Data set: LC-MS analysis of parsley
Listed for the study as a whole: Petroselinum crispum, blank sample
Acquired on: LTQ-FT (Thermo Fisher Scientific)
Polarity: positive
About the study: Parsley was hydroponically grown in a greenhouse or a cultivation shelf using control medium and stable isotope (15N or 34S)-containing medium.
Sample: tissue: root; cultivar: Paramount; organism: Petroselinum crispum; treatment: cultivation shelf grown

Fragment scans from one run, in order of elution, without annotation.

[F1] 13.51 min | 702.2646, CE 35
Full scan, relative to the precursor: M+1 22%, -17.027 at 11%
200.144=9, 362.243=100, 363.290=15, 379.957=18, 513.517=10, 514.338=13, 533.029=19, 543.096=35, 569.150=26, 585.128=10

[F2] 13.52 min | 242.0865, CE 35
188.966=14, 206.164=8, 206.949=12, 223.992=100, 224.869=29

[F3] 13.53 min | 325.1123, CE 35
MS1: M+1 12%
268.198=100, 269.185=25, 288.855=7

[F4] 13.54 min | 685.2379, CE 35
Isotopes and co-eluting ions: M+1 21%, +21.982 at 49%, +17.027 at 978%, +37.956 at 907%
282.007=66, 340.991=32, 341.969=56, 384.107=65, 396.146=25, 428.752=44, 431.260=77, 463.151=66, 501.396=100, 569.235=31

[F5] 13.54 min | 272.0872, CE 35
110.099=16, 156.015=100, 226.160=69, 254.068=70

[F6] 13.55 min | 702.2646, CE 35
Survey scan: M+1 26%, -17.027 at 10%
272.118=21, 362.378=28, 370.131=10, 451.250=11, 514.003=10, 525.473=9, 533.064=100, 543.020=30, 543.687=18, 686.390=9

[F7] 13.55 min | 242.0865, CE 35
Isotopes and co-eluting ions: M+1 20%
188.986=17, 206.791=14, 223.995=100, 224.936=28

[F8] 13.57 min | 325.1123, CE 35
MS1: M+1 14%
268.181=100, 269.215=23

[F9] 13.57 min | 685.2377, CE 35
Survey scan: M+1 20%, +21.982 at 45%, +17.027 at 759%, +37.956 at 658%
325.344=51, 341.177=25, 342.299=43, 342.902=14, 429.157=100, 463.029=45, 471.471=23, 478.347=26, 523.259=14, 655.202=14

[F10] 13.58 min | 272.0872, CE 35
109.996=18, 155.976=100, 226.046=70, 254.062=69

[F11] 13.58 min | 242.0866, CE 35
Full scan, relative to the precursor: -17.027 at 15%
189.003=19, 206.904=10, 209.867=4, 223.999=100, 225.003=28

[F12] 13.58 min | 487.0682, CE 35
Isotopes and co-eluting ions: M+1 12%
234.901=10, 260.149=13, 276.994=9, 307.116=21, 325.056=36, 337.016=16, 396.259=14, 397.065=100, 438.295=9, 439.389=9

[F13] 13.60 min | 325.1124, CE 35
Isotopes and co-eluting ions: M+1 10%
268.191=100, 269.174=24, 288.862=6

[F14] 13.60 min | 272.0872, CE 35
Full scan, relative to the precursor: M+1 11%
110.014=16, 156.015=100, 226.022=69, 254.056=70

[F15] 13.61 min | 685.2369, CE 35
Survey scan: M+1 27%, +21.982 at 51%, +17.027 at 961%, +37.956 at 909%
249.773=8, 251.139=30, 341.958=27, 343.110=11, 388.040=27, 429.295=21, 430.250=100, 505.381=16, 630.147=30, 665.466=11

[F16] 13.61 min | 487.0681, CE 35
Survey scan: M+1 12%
245.250=23, 277.119=12, 306.907=15, 316.258=10, 325.139=8, 335.100=13, 337.067=9, 397.135=100, 468.353=11, 468.987=10

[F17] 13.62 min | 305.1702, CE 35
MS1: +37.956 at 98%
130.072=43, 189.120=73, 200.124=15, 228.011=5, 231.257=36, 246.175=15, 259.194=100, 287.206=21

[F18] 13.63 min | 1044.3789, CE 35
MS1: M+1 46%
426.127=89, 749.413=90, 880.977=100

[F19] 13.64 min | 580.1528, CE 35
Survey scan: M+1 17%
220.988=9, 238.086=100, 561.206=5, 562.021=4

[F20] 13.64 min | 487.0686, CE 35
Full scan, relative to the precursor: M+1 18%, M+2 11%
245.002=33, 260.292=10, 314.901=12, 336.754=16, 358.138=12, 396.053=18, 397.167=100, 432.225=11, 468.419=35, 469.465=27

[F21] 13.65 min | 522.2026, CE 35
288.768=12, 324.976=100, 342.833=55, 351.390=5, 393.231=4, 485.799=12, 486.977=25, 503.016=8, 503.807=8, 504.720=34

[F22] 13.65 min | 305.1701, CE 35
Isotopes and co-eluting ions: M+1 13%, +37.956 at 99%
130.089=44, 189.148=76, 200.025=23, 228.035=5, 231.273=38, 246.168=14, 259.161=100, 287.223=19

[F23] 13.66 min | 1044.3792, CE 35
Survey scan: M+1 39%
569.490=64, 587.348=41, 689.913=100, 821.916=39, 863.528=88, 893.466=59

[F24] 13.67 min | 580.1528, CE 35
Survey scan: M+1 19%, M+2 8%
201.952=5, 220.964=7, 238.099=100

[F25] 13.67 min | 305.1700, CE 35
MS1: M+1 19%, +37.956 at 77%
130.063=48, 189.124=78, 200.109=20, 228.136=7, 231.159=33, 246.121=15, 259.194=100, 286.247=4, 287.300=14

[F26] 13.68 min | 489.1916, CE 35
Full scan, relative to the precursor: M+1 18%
146.945=8, 148.056=100, 310.312=7, 325.806=8, 328.034=8, 349.167=7, 361.194=38, 366.034=10, 454.481=20, 472.182=30

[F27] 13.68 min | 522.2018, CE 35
163.068=19, 224.768=13, 234.887=12, 325.148=95, 339.800=18, 342.179=25, 342.919=100, 487.087=13, 504.498=99, 505.372=32

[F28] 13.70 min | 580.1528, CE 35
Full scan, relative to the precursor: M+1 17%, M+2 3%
201.992=7, 221.055=5, 238.004=100

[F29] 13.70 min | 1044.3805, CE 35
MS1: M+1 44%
528.232=6, 660.220=23, 822.380=100, 863.657=36, 893.254=9, 911.209=40

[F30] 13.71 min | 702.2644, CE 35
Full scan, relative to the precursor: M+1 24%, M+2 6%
457.774=11, 479.310=10, 493.159=27, 513.133=100, 540.954=9, 556.941=8, 579.840=15, 679.875=16, 685.381=30, 686.225=7

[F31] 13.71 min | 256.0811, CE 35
123.953=100

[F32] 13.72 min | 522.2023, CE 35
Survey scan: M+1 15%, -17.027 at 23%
163.054=7, 206.941=6, 324.307=13, 325.055=92, 342.863=100, 432.200=5, 486.820=8, 504.494=39, 513.755=4

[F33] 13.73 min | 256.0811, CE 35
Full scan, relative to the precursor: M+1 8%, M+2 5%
123.990=100

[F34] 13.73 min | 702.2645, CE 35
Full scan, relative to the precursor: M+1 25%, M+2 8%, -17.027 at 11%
326.315=8, 445.472=10, 479.153=8, 513.161=100, 532.272=22, 557.241=18, 571.388=16, 658.407=9, 670.917=11, 685.255=24

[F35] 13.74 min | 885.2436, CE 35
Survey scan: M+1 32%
542.905=46, 662.045=17, 681.286=52, 719.363=74, 722.291=43, 738.086=100, 751.524=41, 866.288=74

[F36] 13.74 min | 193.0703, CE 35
129.040=16, 147.007=100, 164.806=7, 175.092=8

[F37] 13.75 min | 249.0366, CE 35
119.906=15, 173.063=7, 231.066=100, 232.007=12

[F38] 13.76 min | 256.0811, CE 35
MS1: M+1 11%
123.963=100

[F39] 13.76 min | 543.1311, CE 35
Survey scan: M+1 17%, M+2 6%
363.211=6, 381.135=100

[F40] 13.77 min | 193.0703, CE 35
128.940=16, 146.825=100, 175.080=8

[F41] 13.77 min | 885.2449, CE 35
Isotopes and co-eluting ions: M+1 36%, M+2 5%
556.332=72, 576.331=47, 631.831=79, 723.338=100, 753.695=56

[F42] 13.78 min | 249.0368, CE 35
101.994=5, 119.948=36, 231.100=100, 232.089=7

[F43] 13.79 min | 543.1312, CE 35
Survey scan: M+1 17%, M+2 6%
363.111=6, 381.135=100

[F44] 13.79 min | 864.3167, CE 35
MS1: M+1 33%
695.419=100, 702.469=58

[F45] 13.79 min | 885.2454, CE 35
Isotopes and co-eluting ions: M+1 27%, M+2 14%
705.309=68, 752.563=100, 839.859=62

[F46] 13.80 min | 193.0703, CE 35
87.008=4, 129.021=18, 146.901=100, 164.868=7, 175.000=8

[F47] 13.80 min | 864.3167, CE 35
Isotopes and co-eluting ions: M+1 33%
496.907=35, 586.728=48, 596.689=37, 601.650=35, 625.518=46, 685.271=35, 703.014=100, 733.548=28, 775.398=45, 847.355=37

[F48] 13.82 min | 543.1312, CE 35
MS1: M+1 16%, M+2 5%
381.138=100

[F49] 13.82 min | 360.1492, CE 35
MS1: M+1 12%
127.049=5, 163.061=5, 179.979=6, 198.000=5, 288.950=19, 307.095=8, 324.110=16, 324.994=100, 342.329=26, 342.971=51

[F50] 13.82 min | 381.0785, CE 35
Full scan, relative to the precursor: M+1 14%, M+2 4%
201.023=84, 218.982=100, 335.005=5, 362.095=7, 363.232=23

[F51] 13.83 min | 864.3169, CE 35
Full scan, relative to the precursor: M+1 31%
438.439=38, 528.856=35, 551.651=44, 660.349=34, 673.426=86, 681.698=68, 810.754=100, 845.395=47

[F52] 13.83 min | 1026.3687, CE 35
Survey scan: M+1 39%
377.164=100, 484.314=30, 492.568=25, 500.278=94, 538.898=22, 579.956=76, 600.507=67, 643.307=40, 690.468=32, 793.886=84

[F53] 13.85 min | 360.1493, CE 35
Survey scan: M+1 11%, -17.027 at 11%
244.200=27, 270.167=100, 288.800=10, 294.243=34, 324.168=53, 324.966=62, 341.270=27, 342.323=65, 343.173=36, 350.775=11

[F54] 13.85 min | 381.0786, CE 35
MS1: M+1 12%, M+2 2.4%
201.014=100, 218.993=74, 235.115=9, 263.164=51, 265.027=6, 293.169=6, 335.099=10, 362.203=19, 363.105=41, 371.965=8

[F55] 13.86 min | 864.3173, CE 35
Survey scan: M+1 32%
550.816=15, 553.461=21, 581.259=19, 599.242=47, 640.415=15, 731.477=62, 732.416=100, 775.833=23, 846.082=63, 847.782=21

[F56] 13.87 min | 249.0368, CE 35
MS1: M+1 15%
119.973=17, 212.906=8, 230.283=5, 231.051=88, 232.049=100

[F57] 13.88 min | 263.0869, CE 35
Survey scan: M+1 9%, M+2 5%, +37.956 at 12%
227.173=16, 227.988=27, 245.041=100, 246.115=30

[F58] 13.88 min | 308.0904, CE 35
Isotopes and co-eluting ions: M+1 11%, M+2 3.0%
129.987=4, 161.971=25, 179.004=100, 233.017=17, 290.131=6

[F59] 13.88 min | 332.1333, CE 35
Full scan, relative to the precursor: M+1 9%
151.988=6, 170.003=8, 314.143=100

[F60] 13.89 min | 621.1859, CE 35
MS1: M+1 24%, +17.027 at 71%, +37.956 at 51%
295.085=41, 377.280=43, 456.164=37, 457.212=78, 488.294=50, 491.818=75, 572.355=44, 584.474=46, 602.315=100, 603.498=48

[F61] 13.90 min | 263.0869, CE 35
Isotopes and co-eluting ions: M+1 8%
227.145=17, 228.018=38, 244.985=100, 246.071=33

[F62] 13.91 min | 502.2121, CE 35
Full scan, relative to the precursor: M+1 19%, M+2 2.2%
162.892=19, 204.987=38, 310.114=28, 320.661=92, 321.276=64, 338.807=100, 339.951=42, 373.327=20, 456.170=52, 484.041=32

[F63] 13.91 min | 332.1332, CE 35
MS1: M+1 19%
152.030=7, 170.016=9, 314.182=100

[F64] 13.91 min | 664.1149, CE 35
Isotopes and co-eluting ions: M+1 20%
232.054=6, 524.182=100, 542.132=97

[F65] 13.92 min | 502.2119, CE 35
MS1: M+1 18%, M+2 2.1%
163.093=18, 204.988=17, 222.852=17, 294.178=6, 320.911=100, 338.885=85, 339.994=8, 387.345=6, 456.161=17, 484.124=11

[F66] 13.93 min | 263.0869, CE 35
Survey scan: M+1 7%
147.055=5, 217.047=4, 227.206=23, 228.062=40, 245.041=100, 246.099=34

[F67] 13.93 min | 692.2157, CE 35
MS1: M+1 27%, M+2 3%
244.306=35, 373.941=64, 519.607=81, 559.663=35, 560.400=50, 572.353=46, 576.658=37, 605.264=57, 673.459=100, 675.400=66

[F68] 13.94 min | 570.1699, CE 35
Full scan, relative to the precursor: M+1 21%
307.853=100, 393.443=63, 407.734=64, 416.419=46, 434.980=46, 436.288=49, 438.405=54, 455.466=48, 551.260=90, 552.294=100

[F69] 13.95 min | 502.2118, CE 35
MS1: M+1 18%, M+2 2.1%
162.979=18, 321.206=47, 322.358=23, 323.208=18, 326.009=25, 338.988=100, 372.189=17, 381.352=33, 456.145=75, 483.429=27

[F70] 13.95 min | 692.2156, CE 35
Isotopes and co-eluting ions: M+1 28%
307.222=60, 442.065=17, 489.197=22, 572.468=38, 626.101=19, 626.736=17, 630.715=33, 637.571=20, 673.638=100, 674.640=59

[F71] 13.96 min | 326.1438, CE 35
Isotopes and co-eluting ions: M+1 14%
117.965=87, 268.130=26, 269.190=100, 270.158=17, 308.271=11, 309.280=4

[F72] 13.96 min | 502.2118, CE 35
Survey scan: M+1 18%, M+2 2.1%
212.977=39, 246.215=32, 340.053=40, 374.340=65, 387.422=35, 388.248=100, 444.886=54, 485.039=54, 486.112=26, 497.156=58

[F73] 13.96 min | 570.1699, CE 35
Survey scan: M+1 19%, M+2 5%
308.350=100, 341.363=43, 393.234=36, 408.128=45, 437.209=24, 441.359=66, 480.319=33, 525.699=37, 551.349=32, 552.250=42

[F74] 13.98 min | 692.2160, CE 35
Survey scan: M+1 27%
281.139=56, 346.320=68, 476.189=45, 557.470=50, 559.639=47, 580.157=61, 586.301=61, 673.434=64, 674.253=100, 675.655=66

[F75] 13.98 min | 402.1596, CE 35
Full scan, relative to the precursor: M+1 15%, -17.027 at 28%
302.955=4, 320.227=7, 320.919=57, 338.156=10, 338.939=100

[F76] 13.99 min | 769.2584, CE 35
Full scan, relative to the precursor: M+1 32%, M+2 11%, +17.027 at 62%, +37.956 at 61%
299.098=43, 442.888=44, 445.167=53, 495.531=100, 568.402=51, 641.358=56, 642.535=34, 681.867=72, 703.019=75, 751.989=73

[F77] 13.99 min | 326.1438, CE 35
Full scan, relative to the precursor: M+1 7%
117.990=56, 268.315=35, 269.262=100, 270.187=13, 307.687=4, 308.329=7

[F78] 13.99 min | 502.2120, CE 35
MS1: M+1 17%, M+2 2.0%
323.265=18, 339.009=17, 374.291=38, 387.185=26, 443.258=24, 484.425=45, 485.393=100, 486.489=37, 490.713=30, 493.757=44

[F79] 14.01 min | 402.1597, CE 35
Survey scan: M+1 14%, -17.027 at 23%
162.910=5, 320.331=15, 320.953=53, 338.325=25, 338.953=100, 384.753=5

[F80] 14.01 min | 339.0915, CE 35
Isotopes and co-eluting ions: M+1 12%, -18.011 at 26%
130.071=9, 209.204=8, 222.919=11, 276.252=9, 277.206=9, 302.282=13, 303.066=12, 320.209=52, 321.093=100, 322.107=17

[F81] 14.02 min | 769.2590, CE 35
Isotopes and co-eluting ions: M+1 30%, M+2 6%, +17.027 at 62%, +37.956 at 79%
505.236=55, 507.296=35, 528.142=26, 593.185=100, 636.554=26, 640.480=93, 671.692=41, 679.658=40, 749.947=26, 751.479=44

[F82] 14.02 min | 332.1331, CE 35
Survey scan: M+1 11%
151.997=6, 170.029=8, 314.153=100

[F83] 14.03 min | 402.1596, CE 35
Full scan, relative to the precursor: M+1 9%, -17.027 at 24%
162.987=4, 320.799=51, 338.831=100

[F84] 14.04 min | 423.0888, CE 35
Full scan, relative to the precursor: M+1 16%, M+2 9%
246.991=100, 288.149=5, 348.145=8, 358.711=6

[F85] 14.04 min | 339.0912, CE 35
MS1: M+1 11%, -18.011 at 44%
177.107=8, 209.119=7, 222.882=12, 276.270=9, 277.133=14, 302.264=9, 302.944=11, 320.247=31, 321.231=100, 322.222=8

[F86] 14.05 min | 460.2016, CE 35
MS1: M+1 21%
162.988=16, 245.149=25, 279.929=68, 289.042=19, 298.038=100, 324.813=52, 406.943=19, 416.406=17, 424.675=25, 442.208=20

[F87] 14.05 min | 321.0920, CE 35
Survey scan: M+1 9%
191.948=4, 275.007=4, 285.013=15, 286.065=19, 303.037=100, 304.042=19

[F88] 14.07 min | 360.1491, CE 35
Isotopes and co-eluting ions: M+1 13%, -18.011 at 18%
166.910=8, 185.053=27, 270.146=19, 288.899=20, 306.918=13, 314.186=6, 324.759=100, 341.212=7, 342.228=26, 342.943=59

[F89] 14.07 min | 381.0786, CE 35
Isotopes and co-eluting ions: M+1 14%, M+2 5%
200.917=31, 219.034=34, 233.143=14, 234.127=7, 251.102=100, 252.156=13, 259.167=6, 263.229=16, 362.188=14, 363.124=27

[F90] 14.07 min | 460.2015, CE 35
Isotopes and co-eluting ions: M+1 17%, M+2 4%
245.130=20, 258.794=12, 280.071=64, 289.015=24, 297.916=100, 324.828=51, 407.034=14, 416.372=19, 424.824=22, 442.105=20

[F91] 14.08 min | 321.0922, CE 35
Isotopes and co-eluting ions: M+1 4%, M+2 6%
285.069=15, 285.971=20, 303.049=100, 304.004=16

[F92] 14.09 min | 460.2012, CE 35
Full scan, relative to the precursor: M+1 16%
245.225=30, 279.319=19, 280.059=85, 289.070=36, 298.070=100, 324.859=85, 406.913=36, 416.372=20, 425.110=23, 441.755=19

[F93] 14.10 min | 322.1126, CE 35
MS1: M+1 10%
118.047=100, 276.062=4, 277.931=72, 285.191=9, 286.050=16, 287.037=9, 303.070=72, 304.037=73, 304.995=15

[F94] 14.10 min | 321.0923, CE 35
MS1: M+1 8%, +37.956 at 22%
275.036=4, 285.048=14, 286.040=19, 303.040=100, 304.045=16

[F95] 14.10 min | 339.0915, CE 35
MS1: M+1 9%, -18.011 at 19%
159.043=10, 163.073=8, 177.081=9, 277.073=23, 279.063=13, 298.105=14, 303.132=26, 309.233=9, 320.366=15, 321.137=100

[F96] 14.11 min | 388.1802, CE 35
144.986=10, 162.917=21, 208.267=13, 208.960=56, 255.988=11, 273.903=6, 300.020=100, 324.952=73, 342.004=13, 343.992=39

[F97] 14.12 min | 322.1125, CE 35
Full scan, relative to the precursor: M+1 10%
117.966=100, 277.948=38, 285.990=10, 287.061=7, 303.156=40, 304.129=44, 305.084=7

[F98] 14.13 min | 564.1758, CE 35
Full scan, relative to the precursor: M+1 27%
316.287=15, 360.112=28, 361.107=50, 388.203=18, 402.155=24, 430.180=17, 432.229=73, 453.020=100, 501.399=15, 546.338=59

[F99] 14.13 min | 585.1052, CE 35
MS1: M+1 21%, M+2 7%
296.146=17, 332.933=20, 362.948=18, 381.178=100, 404.853=22, 409.287=25, 423.093=57, 493.259=41, 566.411=44, 567.314=63

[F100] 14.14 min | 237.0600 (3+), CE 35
166.083=32, 167.041=18, 186.809=30, 191.057=11, 193.111=10, 204.173=22, 204.923=100, 207.156=10, 209.202=18, 219.096=51
